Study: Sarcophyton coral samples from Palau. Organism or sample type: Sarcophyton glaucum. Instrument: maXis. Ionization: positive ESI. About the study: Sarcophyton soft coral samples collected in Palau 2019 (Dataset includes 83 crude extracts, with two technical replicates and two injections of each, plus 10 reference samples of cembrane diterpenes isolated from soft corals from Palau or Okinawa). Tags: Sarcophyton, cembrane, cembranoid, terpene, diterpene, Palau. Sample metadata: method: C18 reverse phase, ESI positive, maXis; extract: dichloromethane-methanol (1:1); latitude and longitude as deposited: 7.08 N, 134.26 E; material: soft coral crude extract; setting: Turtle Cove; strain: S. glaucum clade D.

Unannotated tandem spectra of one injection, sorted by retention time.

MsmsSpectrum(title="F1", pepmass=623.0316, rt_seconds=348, mzs=np.array([623.0322,540.0045,477.9862,558.0155,393.9633,475.9895,455.9828,415.9658,325.2039,541.0073,413.9698,331.9454,351.9507,154.9887,289.9303,252.9739,234.9620,457.9810,353.9471,559.0180]), intensities=np.array([100.00,82.99,27.70,25.87,16.37,15.85,15.33,11.47,10.33,10.33,10.14,7.87,7.15,6.91,6.64,4.71,4.60,4.51,3.87,3.81]))

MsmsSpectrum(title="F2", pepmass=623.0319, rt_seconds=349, mzs=np.array([623.0315,540.0035,477.9853,558.0150,475.9904,455.9830,393.9626,325.2040,413.9690,415.9647,331.9451,541.0067,351.9518,457.9803,289.9325,353.9461,290.9155,478.9850]), intensities=np.array([100.00,90.37,33.05,31.07,20.59,18.51,17.59,15.27,12.11,11.79,11.77,9.87,7.27,5.11,4.71,4.27,3.95,3.95]))

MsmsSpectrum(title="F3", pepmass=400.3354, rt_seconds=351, mzs=np.array([84.9991,400.3353,341.2592,144.0791,239.2226,342.2626,86.0021,95.0578,257.2329,145.0809,109.0745]), intensities=np.array([100.00,88.13,21.03,15.33,7.78,4.39,4.00,2.79,2.49,2.30,2.03]))

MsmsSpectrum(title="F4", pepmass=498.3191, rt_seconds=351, mzs=np.array([438.2959,498.3184,374.2950,434.3185,439.2986,375.2986,435.3226,440.2965,152.0466,423.2733,358.3001,184.0548,222.1305,495.3604,376.3065,236.1470,104.0795]), intensities=np.array([100.00,69.14,40.36,30.03,27.71,11.27,8.48,7.99,5.87,3.15,3.03,2.86,2.28,2.20,2.13,2.07,2.01]))

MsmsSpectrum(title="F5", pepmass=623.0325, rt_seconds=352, mzs=np.array([623.0319,540.0038,558.0157,477.9850,475.9886,393.9628,455.9825,415.9662,331.9445,413.9709,541.0060,351.9525,325.2027,289.9309,457.9812,395.9623]), intensities=np.array([100.00,83.45,31.38,29.47,17.73,16.27,14.82,12.68,10.52,10.46,10.45,8.41,7.20,5.66,4.69,4.57]))

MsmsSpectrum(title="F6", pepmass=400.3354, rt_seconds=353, mzs=np.array([84.9990,400.3356,341.2587,144.0795,239.2207,86.0023,95.0575,398.2600,342.2615]), intensities=np.array([100.00,60.69,14.83,13.45,4.56,3.83,3.32,3.17,3.09]))

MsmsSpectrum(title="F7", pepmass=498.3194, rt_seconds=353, mzs=np.array([438.2963,498.3180,374.2950,434.3186,439.3008,184.0544,375.2995,495.3539,104.0804,124.9755,435.3197,152.0471,496.3498,359.1820,495.2981,440.2944,496.3040,124.0117,418.3236,334.2755,240.0870,483.2971,107.0611,278.2044,363.2769,155.0645,171.0983,185.0598,189.0863,99.0179,249.1402,93.0445,157.0736,315.1856,275.2703,181.0079]), intensities=np.array([100.00,72.41,41.04,40.62,35.13,14.15,13.67,10.10,9.61,9.07,8.09,6.54,5.73,5.49,5.38,4.47,4.08,4.03,3.88,3.81,3.68,3.66,3.58,3.36,3.16,3.12,2.94,2.94,2.94,2.92,2.81,2.77,2.75,2.75,2.68,2.57]))

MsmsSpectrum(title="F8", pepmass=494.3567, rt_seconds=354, mzs=np.array([184.0546,494.3581,104.0807,438.2966,124.9751,434.3174,374.2950,240.0853,181.0065,163.0549,313.2632,185.0610,145.0776,432.2457,439.2976,491.2827,166.0394,159.0943,123.0549,343.1854,435.2879,492.3083,105.0856,86.0665,263.1488,197.1128,435.3265,98.9477,147.0942,175.0948,201.1116,359.1854,358.1700,391.2072,165.0719,355.1498]), intensities=np.array([100.00,86.38,73.63,58.35,46.00,34.23,30.47,17.48,16.96,10.96,10.88,8.54,8.50,8.20,7.77,7.46,7.17,7.08,6.09,5.91,5.83,5.70,5.31,5.22,5.01,4.96,4.92,4.83,4.66,4.66,4.66,4.66,4.62,4.57,4.45,4.40]))

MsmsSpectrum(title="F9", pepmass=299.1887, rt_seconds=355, mzs=np.array([175.0917,145.0784,119.0604,131.0620,133.0781,149.0735,159.0957,105.0433,143.0630,93.0410,163.0915,147.0951,107.0589,121.0771,173.1122,171.0968,157.0797,147.0588,161.0736,161.1107,109.0382,91.0243,109.0749,135.0576,189.1078,197.1141,185.1129,199.1298,183.0968,81.0405,156.0712,159.0585,173.0754,135.0948,227.1633,169.0833]), intensities=np.array([100.00,99.07,84.77,77.10,76.71,64.31,61.28,60.94,60.21,54.05,52.88,48.05,45.75,43.68,42.04,41.38,39.82,39.48,38.23,38.18,36.67,36.52,36.06,35.82,34.47,34.11,32.32,32.15,31.62,30.37,27.91,26.86,26.25,25.00,24.95,24.15]))

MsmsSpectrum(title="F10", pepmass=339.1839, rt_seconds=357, mzs=np.array([339.1839,147.0964,157.0810,149.0736,121.0742,131.0616,133.0764,159.0972,173.1110,93.0408,143.0613,145.0760,161.0756,302.1788,107.0582,144.0790,109.0740,137.0710,241.1859,119.0597,187.1268,163.0902,265.1817,145.9430,308.2430,337.1552,197.1122,83.0550,155.0684,181.9704,189.1100,91.0248,137.0364,149.1116,134.0785,81.0404]), intensities=np.array([100.00,47.73,41.63,39.01,38.16,32.06,27.71,26.83,25.61,25.44,25.27,23.52,23.52,23.17,22.83,22.13,21.42,21.08,20.03,19.86,18.64,18.30,17.42,17.25,16.72,16.38,16.20,16.03,16.03,15.86,15.50,15.16,15.16,15.16,14.81,14.47]))

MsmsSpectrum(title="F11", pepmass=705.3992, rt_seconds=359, mzs=np.array([705.3999,703.3847,389.1864,387.1707,371.1743,355.1785,373.1902,387.2436,391.2026,357.1970,339.1845,343.1783,356.1825,405.1838,390.1899,388.2048,372.1802,387.2081,341.1985,369.1613,702.3797,370.1637,359.1757,327.1846,385.2276,388.1744,369.1988,392.2050,271.1193,356.2117,375.2057,388.2427,374.1974,353.1638,359.2101,345.1913]), intensities=np.array([100.00,72.75,59.91,49.15,44.68,43.77,35.89,28.61,27.88,25.56,19.27,17.04,15.50,14.87,14.58,12.57,12.43,11.25,11.15,11.03,10.88,10.24,9.57,9.43,9.27,8.86,8.84,8.40,8.36,8.20,8.03,7.20,7.18,7.02,6.92,6.74]))

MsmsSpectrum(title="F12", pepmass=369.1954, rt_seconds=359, mzs=np.array([369.1954,326.3309,296.3190,367.2164,157.0779,107.0585,119.0613,327.3382,133.0753,145.0792,309.2076,95.0565,143.0634,93.0415,171.0965,185.1127,159.0956,283.2540,131.0610,327.2207,173.0758,120.0643,297.3271,197.1117,105.0433,203.0851,161.0747,238.2361,215.0465,213.0733,169.0825,98.0670,173.1117,328.2265,189.0788,352.3102]), intensities=np.array([100.00,54.93,46.63,14.86,14.04,13.31,13.18,10.03,9.95,9.58,8.88,7.90,7.57,7.08,6.92,6.76,6.63,6.55,6.02,5.89,5.57,5.40,5.40,5.32,5.16,5.12,5.04,4.95,4.87,4.79,4.67,4.58,4.58,4.46,4.34,4.22]))

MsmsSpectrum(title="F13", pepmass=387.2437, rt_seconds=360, mzs=np.array([387.2421,385.2263,218.1000,327.2195,359.1797,325.2039,91.0251,341.1700,219.0993,225.0278,183.0966,211.1314,147.0931,143.0637,159.0941,145.0769,121.0767,147.0580,258.1339,131.0616,105.0437,342.1759,171.0940,185.0681,223.1323,132.0758,385.2834,223.0494,95.0572,194.0944,251.1638,157.0789,271.0849,156.0771,339.1786,377.1912]), intensities=np.array([100.00,95.95,28.47,17.77,16.19,14.54,14.04,14.04,13.93,13.66,12.34,11.79,10.59,10.42,10.37,9.99,9.88,9.38,9.22,8.67,7.57,7.35,7.29,7.18,7.13,7.02,6.74,6.63,6.58,6.52,6.52,6.48,6.48,6.09,6.09,6.03]))

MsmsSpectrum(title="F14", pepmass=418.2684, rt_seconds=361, mzs=np.array([418.2685,354.2676,218.1347,355.2693,150.0669,219.1404,286.2013,403.2448,136.0506,198.0372,287.2049,356.2768,171.0116,155.9868,212.0547]), intensities=np.array([100.00,44.82,22.84,8.32,6.54,4.30,3.78,3.21,2.48,1.46,1.39,1.26,1.10,1.06,0.96]))

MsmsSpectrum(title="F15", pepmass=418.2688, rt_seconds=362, mzs=np.array([418.2686,354.2678,218.1349,355.2710,150.0665,219.1408,286.2018,403.2446,136.0495,171.0120,198.0384,356.2756,212.0547,109.0234,155.9881,204.1184,281.1284,287.2083]), intensities=np.array([100.00,46.48,23.33,9.06,7.45,6.67,4.84,3.79,2.94,2.24,1.86,1.49,1.45,1.39,1.31,1.27,1.15,1.05]))

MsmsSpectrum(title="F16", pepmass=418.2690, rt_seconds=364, mzs=np.array([418.2689,354.2674,218.1347,355.2713,150.0668,219.1407,286.2045,403.2470,171.0127,136.0497,151.0724,159.0972,381.2014,109.0226,212.0554,404.2411,131.0592,133.0796,198.0380,175.0873,356.2714,93.0408,357.2216,155.9874,204.1190,209.1153,287.2093]), intensities=np.array([100.00,48.07,25.51,12.52,9.22,6.20,5.70,4.25,3.86,2.63,1.76,1.72,1.47,1.41,1.29,1.23,1.21,1.18,1.18,1.17,1.14,1.10,1.09,1.07,1.06,1.04,1.00]))

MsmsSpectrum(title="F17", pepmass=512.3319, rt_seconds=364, mzs=np.array([98.9565,154.9886,327.3149,173.0006,88.0100,425.2968,106.0238,402.2549,85.0722,185.9970,75.0136,407.2851,210.0356,328.3195,324.3164,426.3055,478.3268,154.0057,306.3032,141.1407,403.2600,71.0542,253.2744,111.0901,99.0885,113.1070,127.1241,155.1580,167.9837,183.1901,83.0567,97.0735,307.3051,155.9914,74.0293,183.0995]), intensities=np.array([100.00,80.18,42.46,42.02,38.48,30.54,29.05,26.78,20.74,18.20,16.17,13.00,10.48,9.61,8.80,7.71,7.51,6.62,6.14,5.74,5.74,5.69,5.68,5.23,5.08,4.53,4.21,4.21,4.05,3.96,3.46,3.12,2.76,2.67,2.41,2.13]))

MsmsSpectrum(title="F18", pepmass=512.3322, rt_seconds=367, mzs=np.array([479.3524,98.9560,154.9880,88.0099,479.8545,425.2981,306.3034,327.3173,324.3172,478.3258,172.9995,106.0224,481.3173,470.3497,480.3521,402.2559,489.3188,507.3319,85.0725,75.0125,404.2839,184.0563,473.3546,461.3379,471.3051,379.3302,133.0774,185.9958,453.2950,407.2829,96.0535,338.2990,470.8507,159.0947,460.3181,509.3141]), intensities=np.array([100.00,69.04,62.26,52.49,52.10,34.86,33.59,31.18,30.64,29.79,29.57,27.10,23.61,21.57,19.90,19.74,17.81,16.74,15.50,14.92,14.81,13.73,13.57,13.15,12.88,12.23,11.43,11.21,10.84,10.73,10.62,10.57,10.57,10.46,10.30,10.03]))

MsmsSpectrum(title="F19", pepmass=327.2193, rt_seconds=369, mzs=np.array([327.2184,325.2045,105.0429,133.0763,147.0951,131.0616,119.0587,145.0789,185.1145,159.0955,173.1163,121.0743,213.1476,107.0586,91.0259,169.0806,199.1283,157.0808,156.0713,109.0748,171.0977,147.0605,143.0647,183.0960,201.1463,93.0423,142.0532,149.1101,173.0757,227.1628,161.0735,195.1009,81.0407,201.1104,133.0410,187.1314]), intensities=np.array([100.00,25.61,23.96,20.58,17.85,13.92,13.83,13.83,13.05,12.82,12.15,12.00,11.96,11.81,11.32,10.46,9.86,9.56,9.48,9.22,8.62,8.40,7.68,7.24,6.82,6.60,6.56,6.52,6.37,6.00,5.92,5.92,5.55,5.25,5.18,5.06]))

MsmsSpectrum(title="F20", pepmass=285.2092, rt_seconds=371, mzs=np.array([145.0789,171.0958,105.0431,107.0590,157.0799,121.0762,227.1635,159.0953,175.0912,119.0590,133.0767,169.0810,143.0625,183.0979,147.0945,93.0421,185.1137,211.1308,173.1118,131.0616,95.0582,199.1301,285.2081,197.1142,91.0252,267.1964,135.0933,129.0458,156.0718,81.0400,161.1110,163.0901,142.0541,109.0749,149.0736,155.0642]), intensities=np.array([100.00,92.87,81.40,78.03,75.63,75.24,69.92,69.82,67.14,66.85,66.75,58.54,57.57,49.32,48.46,47.78,46.68,46.66,46.29,44.95,44.60,41.87,40.36,39.01,37.30,35.77,35.28,28.66,27.08,26.95,26.66,25.85,25.42,24.23,22.66,22.16]))

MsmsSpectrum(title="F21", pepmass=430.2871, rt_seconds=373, mzs=np.array([430.2879,333.2308,332.1726,412.2808,369.2328,107.0592,147.0947,95.0579,133.0772,157.0796,105.0431,211.1311,109.0735,131.0631,357.1642,124.0164,159.0936,121.0765,389.1922,371.1888,227.1626,145.0781,235.1203,161.1113,173.1122,182.0371,333.1710,339.1583,197.1156,368.2229,427.2524,135.0928,201.1444,195.0842,428.2471,397.3442]), intensities=np.array([100.00,9.51,8.57,6.89,6.33,5.59,5.25,5.23,4.95,4.82,4.46,4.39,4.34,4.30,4.14,3.95,3.90,3.88,3.78,3.62,3.41,3.39,3.38,3.34,3.16,3.15,3.02,2.99,2.95,2.95,2.94,2.90,2.88,2.82,2.82,2.80]))

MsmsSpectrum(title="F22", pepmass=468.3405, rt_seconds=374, mzs=np.array([294.3038,98.9568,154.9882,173.0005,327.3152,312.3167,425.2959,142.0032,295.3065,85.0721,75.0132,466.3251,407.1603,123.9910,426.2982,328.3166,392.2808,71.0547,129.9800,448.3097,313.3211,253.2775,99.0902,355.2159,407.2842,409.1541,465.2903,95.0572,83.0550,169.1749,124.9935,425.1779,116.9695,183.1897,408.2887,450.3228]), intensities=np.array([100.00,77.69,45.90,39.65,36.43,28.96,28.10,20.75,18.13,14.05,11.79,11.37,9.69,9.08,8.39,8.17,7.07,6.19,4.73,4.17,3.91,3.74,3.53,2.97,2.92,2.85,2.75,2.67,2.63,2.44,2.39,2.38,2.32,2.30,2.24,2.11]))

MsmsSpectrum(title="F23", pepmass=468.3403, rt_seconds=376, mzs=np.array([294.3038,312.3152,295.3074,466.3243,392.2845,154.9888,448.3136,313.3184,98.9565,296.3109]), intensities=np.array([100.00,24.28,20.57,8.04,6.20,5.90,5.88,5.14,3.31,2.06]))

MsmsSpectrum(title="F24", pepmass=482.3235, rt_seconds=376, mzs=np.array([422.3006,355.3318,482.3232,358.2997,354.3280,418.3232,423.3035,337.3201,356.3345,359.3027,336.3168,419.3261,424.3019,136.0495,206.1337,150.0668,168.0483,220.1509,338.3216,360.3132,407.2753]), intensities=np.array([100.00,62.74,61.91,34.52,30.08,28.20,27.03,19.69,15.23,10.74,8.72,7.36,7.13,5.71,4.80,4.21,4.02,3.43,3.30,3.29,3.16]))

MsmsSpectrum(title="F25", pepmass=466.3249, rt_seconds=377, mzs=np.array([294.3037,312.3155,295.3073,466.3250,313.3184,392.2851,448.3138,154.9886,296.3107]), intensities=np.array([100.00,24.23,23.63,8.22,5.73,5.66,5.37,5.20,2.14]))

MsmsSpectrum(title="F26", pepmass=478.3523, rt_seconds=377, mzs=np.array([354.3278,336.3166,355.3312,337.3200,168.0486,356.3344,422.3001]), intensities=np.array([100.00,31.32,26.68,8.80,8.46,3.04,2.28]))

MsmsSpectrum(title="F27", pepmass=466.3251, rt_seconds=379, mzs=np.array([294.3038,295.3074,312.3153,466.3262,313.3192,392.2852,154.9887,448.3110,464.2325,463.2378,98.9566,449.3189]), intensities=np.array([100.00,27.61,24.99,8.01,6.17,6.06,5.74,5.64,5.52,3.19,2.72,2.12]))

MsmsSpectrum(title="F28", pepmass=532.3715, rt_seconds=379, mzs=np.array([473.2963,474.2997,104.0800,532.3719,146.9594,475.3023,86.0673]), intensities=np.array([100.00,26.20,22.49,14.18,5.67,3.81,3.06]))

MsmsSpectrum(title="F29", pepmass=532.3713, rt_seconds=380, mzs=np.array([473.2960,474.2999,104.0801,532.3712,146.9595,86.0670,475.3031]), intensities=np.array([100.00,25.49,23.17,12.93,6.25,4.22,3.76]))

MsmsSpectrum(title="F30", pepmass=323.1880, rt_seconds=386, mzs=np.array([323.1874,159.0960,119.0612,157.0796,105.0437,175.1277,133.0768,109.0740,79.0253,180.0802,91.0257,95.0569,189.0835,182.0875,215.1246,147.0965,199.1278,135.0948,175.0912,97.0720,207.0483,169.0893,140.9999,155.0645,83.0556,147.0597,185.1145,106.0487,69.0361,121.0776,124.9661,123.0560,136.0975,149.1099,161.0740,163.0952]), intensities=np.array([100.00,5.51,4.91,3.90,3.74,3.46,3.43,3.34,3.11,3.09,3.04,2.90,2.74,2.58,2.56,2.21,2.19,2.15,2.10,2.07,2.01,2.00,1.94,1.94,1.89,1.85,1.82,1.78,1.75,1.71,1.63,1.59,1.59,1.59,1.55,1.55]))

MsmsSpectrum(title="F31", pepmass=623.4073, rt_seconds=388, mzs=np.array([323.1880,324.1912,341.1989,325.2031,540.0042,342.2028,477.9852,326.2064,558.0161]), intensities=np.array([100.00,21.48,20.96,20.48,8.27,4.74,3.09,3.06,2.75]))

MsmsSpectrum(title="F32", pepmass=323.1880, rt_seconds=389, mzs=np.array([323.1877,189.0839,107.0586,131.0614,145.0804,133.0753,121.0755,93.0411,227.0754,159.0954,186.2019,201.0353,157.0804,135.0570,183.0962,143.0638,229.1376,281.1068,213.1507,267.1961,158.0804,282.2982,198.9525,105.0419,147.0534,185.1139,161.0739,217.0435,227.0426,138.0345,179.0925,237.1026,225.0304,175.0915,95.0562,155.0625]), intensities=np.array([100.00,17.90,17.38,13.01,10.98,10.83,10.62,10.03,9.53,9.09,9.09,9.09,8.58,8.36,7.71,7.42,6.98,6.54,6.40,6.40,6.26,5.89,5.67,5.38,5.38,5.31,5.09,5.02,5.02,4.95,4.87,4.87,4.80,4.73,4.65,4.65]))

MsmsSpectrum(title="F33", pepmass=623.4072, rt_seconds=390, mzs=np.array([540.0038,323.1882,325.2035,477.9848,558.0145,393.9641,475.9897,455.9832,415.9675,413.9698,331.9446,541.0068,341.1986,324.1902,326.2059,351.9507,457.9763,289.9290,353.9458]), intensities=np.array([100.00,54.50,51.95,34.83,31.08,22.66,20.17,19.22,12.84,11.58,10.39,10.00,9.49,9.46,8.48,7.81,5.71,5.61,4.86]))

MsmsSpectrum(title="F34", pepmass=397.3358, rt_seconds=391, mzs=np.array([115.0609,70.0334,116.0644,141.0429,361.3129,97.0475,379.3237,113.0440,333.3167]), intensities=np.array([100.00,12.85,8.45,5.81,5.81,4.60,3.51,3.30,2.48]))

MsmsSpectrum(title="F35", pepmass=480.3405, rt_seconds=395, mzs=np.array([308.3203,309.3239,326.3323,480.3412,98.0691,154.9885,327.3347,462.3287,98.9566,406.3016,310.3262,173.0004]), intensities=np.array([100.00,27.54,16.72,9.25,4.86,4.37,4.29,4.23,4.23,2.34,2.32,2.24]))

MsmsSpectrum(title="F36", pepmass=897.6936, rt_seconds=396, mzs=np.array([317.2944,93.0264,318.2977,391.2743,450.3506,75.0132,395.3082,299.2824,471.3252,133.0257,85.0724,319.3004,127.1236,155.1569]), intensities=np.array([100.00,25.71,23.29,8.54,7.82,5.05,4.95,4.53,3.38,2.99,2.78,2.46,2.08,2.00]))

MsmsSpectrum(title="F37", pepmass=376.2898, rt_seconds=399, mzs=np.array([330.2823,294.3038,332.2799,331.2851,295.3075,84.0513,333.2821,91.9975]), intensities=np.array([100.00,41.67,28.86,17.69,10.05,4.32,3.15,3.11]))

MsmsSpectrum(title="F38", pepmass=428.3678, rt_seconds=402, mzs=np.array([428.3680,84.9990,369.2918,144.0790,267.2542,86.0028,370.2943,109.0747]), intensities=np.array([100.00,82.03,18.62,13.92,5.48,5.22,3.97,1.80]))

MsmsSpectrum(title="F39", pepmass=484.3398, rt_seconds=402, mzs=np.array([484.3387,360.3142,409.2917,146.9854,410.2973,361.3185,136.0499,411.2991,220.1489,338.3291,150.0661,206.1344,178.1007,481.3530,440.2793,276.2161,362.3230,234.1671,482.3259,109.0238,145.9787,248.1848,482.3740,122.0314,467.3237,346.2998,147.9838,412.2960,164.0823]), intensities=np.array([100.00,32.67,18.91,12.41,11.58,9.09,5.14,3.11,2.64,2.26,2.05,1.73,1.55,1.54,1.50,1.48,1.25,1.18,1.16,1.07,1.04,1.03,0.80,0.79,0.76,0.74,0.72,0.71,0.67]))

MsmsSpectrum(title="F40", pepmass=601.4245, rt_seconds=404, mzs=np.array([301.2049,283.1931,175.0920,189.1087,302.2082,284.1970,163.0909,149.0736,177.1081,121.0759,601.4227,107.0591,135.0573,159.0966,176.0964,255.1970,161.0745,173.0756,265.1812,145.0780,95.0572,227.1264,159.0593,205.1043,173.1120,119.0608,171.0970,161.1107,133.0770,201.1115,147.0942,151.0913,303.2137,215.1259,190.1138,199.1311]), intensities=np.array([100.00,58.30,46.68,21.20,19.51,12.32,12.17,11.62,11.31,8.50,8.42,7.77,7.46,5.36,5.12,4.64,4.61,4.53,4.28,4.10,4.07,4.01,3.86,3.83,3.63,3.60,3.42,3.41,3.16,3.12,3.09,3.07,3.07,2.96,2.85,2.64]))
